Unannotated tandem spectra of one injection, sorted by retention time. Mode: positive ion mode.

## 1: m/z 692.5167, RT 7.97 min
mass = np.array([57.070, 85.871, 91.981, 146.041, 213.075, 385.229, 423.209, 479.270, 480.739, 535.334, 551.501, 574.540, 591.397, 647.454])
int = np.array([7, 5, 4, 5, 4, 6, 8, 32, 4, 100, 6, 4, 36, 7])

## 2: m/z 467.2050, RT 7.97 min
mass = np.array([62.982, 198.965, 242.955, 311.090, 355.079, 467.205])
int = np.array([28, 85, 35, 47, 68, 100])

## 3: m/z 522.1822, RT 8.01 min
mass = np.array([57.071, 104.965, 117.960, 143.975, 147.012, 148.954, 159.010, 161.027, 166.964, 171.970, 185.028, 187.985, 189.980, 194.960, 230.926, 253.941, 297.932, 315.943])
int = np.array([9, 23, 9, 6, 6, 17, 7, 22, 16, 26, 6, 6, 30, 27, 100, 19, 14, 11])

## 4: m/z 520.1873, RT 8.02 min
mass = np.array([71.086, 102.969, 115.965, 146.958, 157.016, 159.032, 164.969, 169.052, 169.975, 187.986, 192.964, 218.896, 228.931, 231.975, 251.946, 295.936, 313.947, 341.057])
int = np.array([7, 21, 12, 16, 7, 20, 20, 9, 31, 28, 27, 14, 100, 10, 22, 12, 12, 11])

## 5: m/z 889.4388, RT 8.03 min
mass = np.array([62.982, 198.965, 242.955, 311.089, 355.080, 467.131, 467.205])
int = np.array([7, 36, 19, 24, 37, 5, 100])

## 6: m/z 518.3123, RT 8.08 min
mass = np.array([57.071, 71.086, 74.097, 90.948, 113.964, 131.974, 144.958, 162.969, 167.974, 187.946, 202.962, 205.956, 220.973, 235.131, 239.073, 257.083, 280.099, 333.096])
int = np.array([20, 11, 39, 9, 16, 9, 12, 14, 18, 6, 100, 8, 87, 6, 6, 9, 8, 23])

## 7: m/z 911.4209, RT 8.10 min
mass = np.array([198.965, 242.955, 311.089, 355.080, 467.205])
int = np.array([33, 16, 21, 37, 100])

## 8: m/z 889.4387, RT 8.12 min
mass = np.array([62.982, 198.965, 218.055, 242.954, 311.090, 355.079, 467.205])
int = np.array([7, 33, 7, 16, 21, 36, 100])

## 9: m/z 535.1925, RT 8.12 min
mass = np.array([62.982, 198.965, 242.955, 303.319, 311.089, 355.080, 467.205])
int = np.array([9, 39, 15, 6, 23, 36, 100])

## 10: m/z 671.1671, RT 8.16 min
mass = np.array([62.982, 198.965, 242.954, 311.090, 355.080, 467.205])
int = np.array([5, 25, 11, 16, 25, 100])

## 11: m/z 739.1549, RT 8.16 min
mass = np.array([101.048, 149.087, 198.964, 228.894, 242.953, 278.694, 311.089, 355.079, 425.004, 467.205])
int = np.array([6, 5, 18, 6, 7, 6, 11, 26, 7, 100])

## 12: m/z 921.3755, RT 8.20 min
mass = np.array([218.034, 220.917, 248.913, 262.892, 291.895, 292.902, 348.875, 361.038, 366.884, 375.017, 405.028, 436.852, 454.864, 472.876, 517.156, 566.988, 585.000, 697.126])
int = np.array([21, 10, 66, 14, 16, 44, 11, 23, 10, 9, 15, 11, 100, 30, 18, 29, 30, 18])

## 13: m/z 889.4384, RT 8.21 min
mass = np.array([62.982, 198.965, 242.955, 311.090, 355.080, 467.205])
int = np.array([8, 31, 16, 19, 33, 100])

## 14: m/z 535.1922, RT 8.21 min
mass = np.array([62.982, 198.965, 218.163, 242.954, 311.089, 355.079, 467.205])
int = np.array([12, 52, 16, 23, 26, 42, 100])

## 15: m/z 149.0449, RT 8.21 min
mass = np.array([58.960, 65.039, 70.964, 73.047, 75.027, 91.058, 93.037, 121.029, 149.045])
int = np.array([16, 17, 16, 25, 26, 100, 21, 51, 47])

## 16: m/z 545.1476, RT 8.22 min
mass = np.array([79.047, 135.992, 141.046, 220.918, 223.867, 248.913, 262.891, 266.922, 292.902, 313.769, 320.895, 324.390, 333.042, 361.039, 375.017, 405.023])
int = np.array([6, 5, 6, 44, 17, 100, 39, 11, 49, 6, 28, 6, 24, 66, 28, 8])

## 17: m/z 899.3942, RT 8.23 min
mass = np.array([71.086, 90.948, 99.008, 172.953, 182.941, 188.947, 190.964, 223.048, 264.947, 270.922, 272.968, 334.916, 350.912, 352.926, 370.936, 432.883, 450.894, 467.205])
int = np.array([8, 7, 7, 11, 6, 10, 29, 13, 11, 20, 7, 18, 15, 96, 11, 100, 40, 18])

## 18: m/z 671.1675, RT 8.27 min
mass = np.array([51.910, 130.955, 198.965, 242.955, 287.893, 311.091, 355.079, 373.165, 394.478, 467.132, 467.205])
int = np.array([5, 5, 27, 11, 6, 13, 23, 5, 5, 7, 100])

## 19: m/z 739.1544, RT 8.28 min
mass = np.array([198.964, 198.983, 242.956, 311.089, 355.079, 467.206, 694.874])
int = np.array([19, 6, 10, 15, 25, 100, 8])

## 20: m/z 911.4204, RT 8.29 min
mass = np.array([198.965, 242.954, 311.089, 355.079, 467.204])
int = np.array([36, 18, 23, 33, 100])

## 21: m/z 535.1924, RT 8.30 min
mass = np.array([62.982, 198.965, 242.954, 303.316, 311.089, 355.079, 467.205])
int = np.array([9, 39, 16, 5, 25, 38, 100])

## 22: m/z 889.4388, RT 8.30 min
mass = np.array([62.982, 198.965, 242.954, 311.089, 355.080, 415.884, 467.205])
int = np.array([6, 35, 16, 16, 27, 4, 100])

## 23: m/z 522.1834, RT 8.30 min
mass = np.array([57.071, 71.086, 104.964, 117.959, 148.953, 161.027, 166.964, 171.945, 171.970, 189.956, 189.980, 194.959, 228.931, 230.926, 233.947, 253.942, 297.906, 315.947])
int = np.array([13, 10, 18, 12, 15, 18, 15, 12, 25, 19, 30, 14, 9, 100, 14, 29, 22, 9])

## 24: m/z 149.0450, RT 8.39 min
mass = np.array([52.965, 57.935, 65.039, 73.047, 75.027, 91.058, 93.037, 107.906, 121.029, 121.038, 131.974, 149.044])
int = np.array([18, 17, 37, 52, 33, 100, 40, 20, 96, 30, 23, 83])

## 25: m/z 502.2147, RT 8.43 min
mass = np.array([56.965, 100.991, 128.985, 144.981, 146.996, 162.991, 192.948, 210.958, 221.882, 254.947, 257.105, 272.958, 275.117, 293.126, 303.108, 305.072, 323.083, 385.082])
int = np.array([13, 19, 9, 41, 9, 46, 16, 28, 16, 8, 13, 30, 100, 34, 8, 11, 19, 14])

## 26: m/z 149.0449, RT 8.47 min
mass = np.array([65.039, 73.047, 75.027, 89.906, 91.058, 93.037, 107.906, 115.970, 121.029, 121.038, 126.939, 131.975, 143.928, 149.045])
int = np.array([26, 50, 29, 13, 100, 50, 14, 17, 75, 18, 14, 25, 18, 42])

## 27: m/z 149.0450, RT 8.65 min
mass = np.array([73.047, 75.027, 81.016, 84.041, 86.948, 91.058, 93.037, 107.907, 113.964, 115.970, 116.967, 121.029, 121.040, 131.975, 143.927, 145.089, 149.045])
int = np.array([29, 27, 9, 9, 12, 100, 33, 21, 13, 21, 11, 38, 14, 15, 22, 10, 46])

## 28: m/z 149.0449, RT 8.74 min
mass = np.array([50.079, 63.086, 73.047, 75.027, 83.999, 91.058, 93.037, 107.906, 115.970, 121.029, 131.973, 138.986, 143.927, 149.045])
int = np.array([8, 9, 28, 17, 10, 100, 33, 19, 21, 44, 12, 11, 20, 46])

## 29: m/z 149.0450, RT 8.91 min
mass = np.array([54.991, 65.039, 72.938, 73.047, 75.027, 91.058, 93.037, 104.923, 107.906, 115.970, 119.894, 121.028, 125.917, 141.037, 143.927, 149.045])
int = np.array([10, 14, 11, 46, 31, 100, 56, 13, 18, 38, 10, 50, 14, 11, 16, 45])

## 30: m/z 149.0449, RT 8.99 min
mass = np.array([66.035, 73.047, 75.027, 91.058, 93.037, 103.923, 107.906, 115.970, 121.028, 121.038, 121.065, 125.917, 143.927, 149.045])
int = np.array([10, 38, 29, 100, 52, 11, 21, 22, 48, 11, 12, 12, 28, 52])

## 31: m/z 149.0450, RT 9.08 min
mass = np.array([73.047, 75.027, 91.058, 93.037, 115.970, 121.028, 121.065, 138.986, 149.044])
int = np.array([39, 33, 100, 58, 25, 40, 15, 16, 57])

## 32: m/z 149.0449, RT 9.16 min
mass = np.array([65.039, 73.047, 75.027, 79.949, 91.058, 93.037, 107.906, 115.970, 116.966, 118.909, 121.029, 149.045])
int = np.array([13, 37, 25, 13, 100, 50, 18, 36, 14, 13, 40, 66])

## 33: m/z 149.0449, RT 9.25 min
mass = np.array([73.047, 75.027, 89.903, 90.908, 91.058, 93.037, 115.970, 116.966, 121.028, 121.039, 149.045])
int = np.array([49, 30, 14, 10, 100, 52, 25, 19, 51, 12, 56])

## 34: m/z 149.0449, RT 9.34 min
mass = np.array([73.047, 75.027, 91.058, 93.037, 115.970, 121.028, 138.986, 143.928, 149.045])
int = np.array([34, 24, 100, 44, 20, 34, 11, 12, 45])

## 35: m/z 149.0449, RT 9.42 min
mass = np.array([65.039, 73.047, 75.027, 91.058, 93.037, 107.906, 115.970, 121.029, 121.038, 138.986, 140.178, 149.045])
int = np.array([15, 45, 30, 100, 59, 11, 26, 53, 13, 16, 12, 71])

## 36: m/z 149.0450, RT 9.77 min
mass = np.array([57.995, 65.039, 73.047, 75.027, 89.886, 91.058, 93.037, 101.044, 115.970, 116.966, 121.028, 138.986, 149.045])
int = np.array([7, 10, 30, 23, 6, 100, 49, 7, 22, 10, 31, 11, 38])

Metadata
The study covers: Botrytis cinerea, Bacillus subtilis
Instrument: Q Exactive HF
Method: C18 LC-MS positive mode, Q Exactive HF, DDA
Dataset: Botrytis-Bacillus - Interaction
Keywords: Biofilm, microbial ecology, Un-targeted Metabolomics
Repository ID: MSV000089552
